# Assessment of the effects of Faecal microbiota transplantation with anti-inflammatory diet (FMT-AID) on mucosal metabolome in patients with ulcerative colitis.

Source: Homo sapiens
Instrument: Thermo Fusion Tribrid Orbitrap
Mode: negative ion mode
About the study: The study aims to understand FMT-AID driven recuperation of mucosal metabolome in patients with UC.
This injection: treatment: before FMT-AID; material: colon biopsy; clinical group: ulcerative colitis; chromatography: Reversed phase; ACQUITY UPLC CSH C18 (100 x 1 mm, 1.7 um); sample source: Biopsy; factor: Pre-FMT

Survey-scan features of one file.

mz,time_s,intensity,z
261.0729,53,5.9e4,-
245.0070,53,5.6e4,-
273.0019,53,5.6e4,-
319.0437,53,5.2e4,-
360.0703,53,4.8e4,-
413.0331,53,4.0e4,-
763.1929,53,3.7e4,-
167.9972,53,3.6e4,-
423.0549,53,3.5e4,-
276.9969,53,3.4e4,-
465.9694,53,3.2e4,-
258.9869,53,3.0e4,-
136.8927,53,3.0e4,-
527.1020,53,2.8e4,-
194.9170,53,2.6e4,-
145.9235,53,2.4e4,-
447.9590,53,1.8e4,-
308.9558,53,1.7e4,-
552.9535,54,7.3e4,-
504.0527,54,6.2e4,-
140.9862,54,5.8e4,-
626.0569,54,3.8e4,-
290.9452,54,3.8e4,-
406.0667,54,3.2e4,-
138.9801,54,3.1e4,-
178.9402,54,2.8e4,-
194.9006,54,2.7e4,-
666.1063,54,2.3e4,-
428.0364,54,2.3e4,-
417.0208,54,2.0e4,-
357.0100,54,2.0e4,-
101.9336,54,1.9e4,-
198.8931,54,1.8e4,-
439.0497,54,1.8e4,-
499.0714,54,1.7e4,-
409.0437,54,1.7e4,-
480.0083,54,1.6e4,-
138.8899,54,1.6e4,-
310.9788,54,1.5e4,-
191.0146,54,1.4e4,-
590.0898,54,1.2e4,-
294.8719,54,1.2e4,-
574.9356,56,8.4e4,-
96.9712,56,8.1e4,-
560.0791,56,8.0e4,-
180.8999,56,7.8e4,-
241.0121,56,7.3e4,-
464.0035,56,7.3e4,-
381.8118,56,7.1e4,-
336.0162,56,6.3e4,-
197.8950,56,5.3e4,-
168.9907,56,4.8e4,-
484.9871,56,4.7e4,-
294.9278,56,4.6e4,-
321.8086,56,3.8e4,-
561.9808,56,3.8e4,-
351.0272,56,3.7e4,-
513.0801,56,3.6e4,-
314.0189,56,3.3e4,-
338.9889,56,3.2e4,-
257.0071,56,3.1e4,-
296.0084,56,3.1e4,-
639.0118,56,2.6e4,-
158.9253,56,2.5e4,-
672.9127,56,2.5e4,-
715.0073,56,2.4e4,-
438.9815,56,2.4e4,-
510.8596,56,2.3e4,-
424.9659,56,2.2e4,-
779.0831,56,1.9e4,-
602.0297,56,1.8e4,-
605.8652,56,1.8e4,-
396.8875,56,1.6e4,-
428.8475,56,1.6e4,-
579.0736,56,1.5e4,-
283.8347,56,1.5e4,-
418.0421,56,1.5e4,-
408.9556,56,1.5e4,-
456.9248,56,1.4e4,-
137.8917,58,7.4e4,-
319.8115,58,4.9e4,-
96.9798,58,4.9e4,-
371.0151,58,4.7e4,-
489.0418,58,4.6e4,-
259.0697,58,4.6e4,-
126.9801,58,4.5e4,-
159.9652,58,4.5e4,-
298.0240,58,3.9e4,-
194.9423,58,3.8e4,-
496.0031,58,3.4e4,-
194.9412,58,3.2e4,-
343.0203,58,3.2e4,-
362.0318,58,2.8e4,-
259.0331,58,2.8e4,-
231.8633,58,2.8e4,-
369.9770,58,2.7e4,-
194.9762,58,2.6e4,-
306.9394,58,2.5e4,-
486.0422,58,2.4e4,-
190.9517,58,2.4e4,-
266.9677,58,2.2e4,-
236.0237,58,2.1e4,-
283.0606,58,2.1e4,-
249.9792,58,2.0e4,-
280.9932,58,2.0e4,-
505.0732,58,2.0e4,-
383.8088,58,1.9e4,-
237.0030,58,1.9e4,-
431.0362,58,1.7e4,-
268.9832,58,1.7e4,-
357.0169,58,1.7e4,-
259.0358,58,1.6e4,-
492.9235,58,1.5e4,-
429.9983,58,1.3e4,-
356.9907,60,7.3e4,-
252.9733,60,5.9e4,-
415.0415,60,4.4e4,-
267.0116,60,4.4e4,-
152.9958,60,3.3e4,-
232.9396,60,2.8e4,-
350.9502,60,2.4e4,-
332.0212,60,2.2e4,-
389.9534,60,2.1e4,-
356.9264,60,2.0e4,-
80.9667,60,1.8e4,-
199.0193,60,1.4e4,-
173.5393,61,8.0e4,-
258.9768,61,5.5e4,-
132.9973,61,4.8e4,-
331.9480,61,3.0e4,-
326.0651,61,3.0e4,-
221.9026,61,2.7e4,-
243.0276,61,2.5e4,-
96.9806,61,2.4e4,-
443.0459,61,2.1e4,-
262.0302,61,1.8e4,-
116.0716,63,7.4e4,-
116.0352,63,7.2e4,-
173.5379,63,6.2e4,-
257.8792,63,4.4e4,-
203.7991,63,4.2e4,-
164.8361,63,4.1e4,-
125.0010,63,3.9e4,-
211.0014,63,3.5e4,-
357.0716,63,3.0e4,-
89.0333,63,3.0e4,-
346.0728,63,3.0e4,-
259.8764,63,2.9e4,-
91.0285,63,2.7e4,-
89.0150,63,2.6e4,-
343.0521,63,2.2e4,-
315.8847,63,1.3e4,-
273.0385,63,1.3e4,-
399.0812,65,5.6e4,-
199.9693,65,4.3e4,-
242.0340,65,2.5e4,-
457.0519,65,1.3e4,-
377.0839,67,6.1e4,-
301.0524,67,5.9e4,-
116.9512,67,5.8e4,-
355.0551,67,5.8e4,-
333.0942,67,4.3e4,-
316.0348,67,4.2e4,-
360.9982,67,3.9e4,-
302.0106,67,3.3e4,-
306.0582,67,2.5e4,-
229.0486,67,2.5e4,-
118.9483,67,2.1e4,-
124.9913,67,2.0e4,-
100.0038,67,1.7e4,-
322.9885,67,1.5e4,-
271.8270,67,1.2e4,-
341.0298,69,6.8e4,-
367.0453,69,2.8e4,-
280.0363,69,2.8e4,-
298.9105,69,2.6e4,-
398.9980,69,2.3e4,-
194.9518,69,2.3e4,-
330.8706,69,1.9e4,-
80.9760,69,1.6e4,-
169.8336,69,1.6e4,-
396.0717,69,1.5e4,-
96.9714,70,4.5e4,-
156.8657,70,1.7e4,-
430.9233,70,1.1e4,-
101.9336,70,1.1e4,-
278.8993,70,1.1e4,-
143.9703,72,1.5e4,-
492.9235,72,1.3e4,-
460.9633,72,1.2e4,-
224.8428,72,1.2e4,-
459.0678,74,3.5e4,-
445.8877,74,2.8e4,-
541.0345,74,2.3e4,-
245.8104,74,2.3e4,-
385.8847,74,1.4e4,-
412.0323,74,1.2e4,-
440.9521,74,9.7e3,-
241.8163,76,6.6e4,-
78.9187,76,2.2e4,-
164.8394,76,1.8e4,-
362.9866,76,1.3e4,-
243.8134,77,6.4e4,-
96.9714,77,3.1e4,-
310.9788,77,1.7e4,-
419.8643,77,1.3e4,-
283.8347,77,9.0e3,-
208.8670,79,2.2e4,-
80.9167,79,2.2e4,-
345.9635,79,2.1e4,-
208.9833,79,1.6e4,-
230.9443,79,1.1e4,-
275.8895,79,9.8e3,-
91.0399,79,8.8e3,-
429.0282,81,4.4e4,-
252.9054,81,3.8e4,-
200.9335,81,3.0e4,-
154.8687,81,2.6e4,-
134.8970,81,1.5e4,-
298.9631,81,1.5e4,-
411.0175,81,1.3e4,-
498.9408,81,1.3e4,-
318.9966,81,9.5e3,-
161.9136,81,9.2e3,-
223.8316,83,6.0e4,-
300.0399,83,4.9e4,-
198.9179,83,4.5e4,-
174.8396,83,4.2e4,-
206.8700,83,3.7e4,-
261.8054,83,3.3e4,-
268.8704,83,3.1e4,-
274.8873,83,2.3e4,-
336.8876,83,2.3e4,-
136.9176,83,2.0e4,-
207.8114,83,1.5e4,-
287.0523,83,1.5e4,-
188.8660,83,1.4e4,-
222.8423,83,1.2e4,-
266.9889,83,1.2e4,-
341.7936,83,1.1e4,-
274.9706,83,9.8e3,-
172.8425,85,4.2e4,-
157.8627,85,3.0e4,-
300.0257,85,1.7e4,-
218.8960,85,1.6e4,-
214.8841,85,1.5e4,-
176.8366,85,1.4e4,-
96.9719,85,1.2e4,-
421.8613,85,1.2e4,-
195.8404,85,1.0e4,-
225.8287,85,9.5e3,-
233.8604,85,8.4e3,-
216.8988,86,4.3e4,-
259.0313,86,2.9e4,-
231.8634,86,2.8e4,-
212.8869,86,2.3e4,-
216.9191,86,2.0e4,-
436.9401,86,1.6e4,-
198.8882,86,1.1e4,-
215.8864,88,7.6e4,-
316.7073,88,2.3e4,-
383.8875,88,2.2e4,-
378.9518,88,1.4e4,-
388.0081,88,1.3e4,-
217.8834,88,1.3e4,-
281.0273,88,1.2e4,-
379.9850,88,8.5e3,-
146.9830,90,5.4e4,-
208.9536,90,2.6e4,-
297.9187,90,2.3e4,-
347.9109,90,2.2e4,-
223.9181,90,1.8e4,-
374.9398,90,1.6e4,-
346.9918,90,1.6e4,-
148.9800,90,1.5e4,-
218.9824,90,1.5e4,-
327.0101,92,3.5e4,-
195.8056,92,2.3e4,-
157.0118,92,2.0e4,-
199.7995,92,1.5e4,-
124.0073,92,1.2e4,-
197.8022,93,2.9e4,-
224.8270,93,2.6e4,-
613.1409,93,2.2e4,-
380.0035,93,1.7e4,-
243.7554,93,1.4e4,-
197.8151,93,1.3e4,-
181.9472,93,1.3e4,-
128.8813,93,9.5e3,-
376.9370,93,9.2e3,-
582.0749,93,8.4e3,-
358.0912,95,4.5e4,-
222.8299,95,2.7e4,-
241.7580,95,1.8e4,-
195.7809,95,1.8e4,-
281.0514,95,1.4e4,-
239.7604,95,1.4e4,-
314.7102,95,1.2e4,-
279.7672,95,1.2e4,-
199.7743,95,1.1e4,-
204.9886,95,9.5e3,-
536.0692,95,8.0e3,-
360.8883,95,7.2e3,-
88.0403,95,7.0e3,-
337.0559,95,6.9e3,-
189.8709,97,1.9e4,-
231.9995,97,1.2e4,-
159.8600,97,1.2e4,-
178.8788,97,9.3e3,-
156.0302,97,7.3e3,-
138.9332,99,3.3e4,-
197.8135,99,3.2e4,-
174.8872,99,2.9e4,-
195.8165,99,2.9e4,-
140.0117,99,2.7e4,-
197.8381,99,2.5e4,-
96.9220,99,2.3e4,-
168.9439,99,1.8e4,-
199.8103,99,1.8e4,-
166.9751,99,1.7e4,-
232.9148,99,1.6e4,-
358.0082,99,1.6e4,-
256.9965,99,1.5e4,-
229.8744,99,1.4e4,-
181.9175,99,1.2e4,-
293.9821,99,1.2e4,-
152.9863,99,1.2e4,-
122.8940,99,1.0e4,-
140.9303,99,9.3e3,-
295.7364,99,9.0e3,-
150.0230,99,7.2e3,-
136.9323,99,7.1e3,-
195.8195,99,7.0e3,-
243.7907,99,7.0e3,-
216.8894,99,6.4e3,-
156.8955,100,7.7e4,-
439.6845,100,5.9e4,-
91.0130,100,3.2e4,-
187.8736,100,3.1e4,-
164.8394,100,2.5e4,-
179.8420,100,2.0e4,-
222.8860,100,1.9e4,-
144.8696,100,1.7e4,-
318.7044,100,1.4e4,-
469.7127,100,1.3e4,-
290.9292,100,1.3e4,-
166.8351,100,1.2e4,-
190.0180,100,1.1e4,-
201.8706,100,1.0e4,-
158.8466,100,7.7e3,-
217.8656,102,8.3e4,-
265.8512,102,3.5e4,-
162.8422,102,2.7e4,-
154.9187,102,2.7e4,-
267.8482,102,2.4e4,-
152.8837,102,2.1e4,-
195.8158,102,2.1e4,-
445.6756,102,1.8e4,-
146.8667,102,1.6e4,-
224.8830,102,1.6e4,-
217.0832,102,1.4e4,-
158.8928,102,1.3e4,-
467.7157,102,9.9e3,-
137.8990,102,9.8e3,-
471.7099,102,8.5e3,-
125.0355,102,7.5e3,-
212.8572,102,7.1e3,-
254.9810,102,6.8e3,-
183.0160,104,7.2e4,-
441.6815,104,6.7e4,-
443.6785,104,4.5e4,-
203.7991,104,3.8e4,-
437.6877,104,2.5e4,-
150.8866,104,2.3e4,-
224.9799,104,2.3e4,-
275.8800,104,1.9e4,-
170.8708,104,1.5e4,-
277.7702,104,1.4e4,-
219.8627,104,1.4e4,-
212.9703,104,1.3e4,-
281.0435,104,1.0e4,-
176.8842,104,9.3e3,-
172.8678,104,8.7e3,-
168.9490,104,8.7e3,-
366.0576,104,7.9e3,-
196.8115,106,7.8e4,1
166.9243,106,5.2e4,-
197.9024,106,4.9e4,-
227.8945,106,3.4e4,-
135.9019,106,3.2e4,-
197.8027,106,3.1e4,-
127.8702,106,2.7e4,-
199.8995,106,1.6e4,-
199.8735,106,1.3e4,-
195.8180,106,1.1e4,-
241.7935,106,1.1e4,-
166.8367,106,7.8e3,-
221.0304,106,6.7e3,-
166.0179,108,4.2e4,-
104.9537,108,3.9e4,-
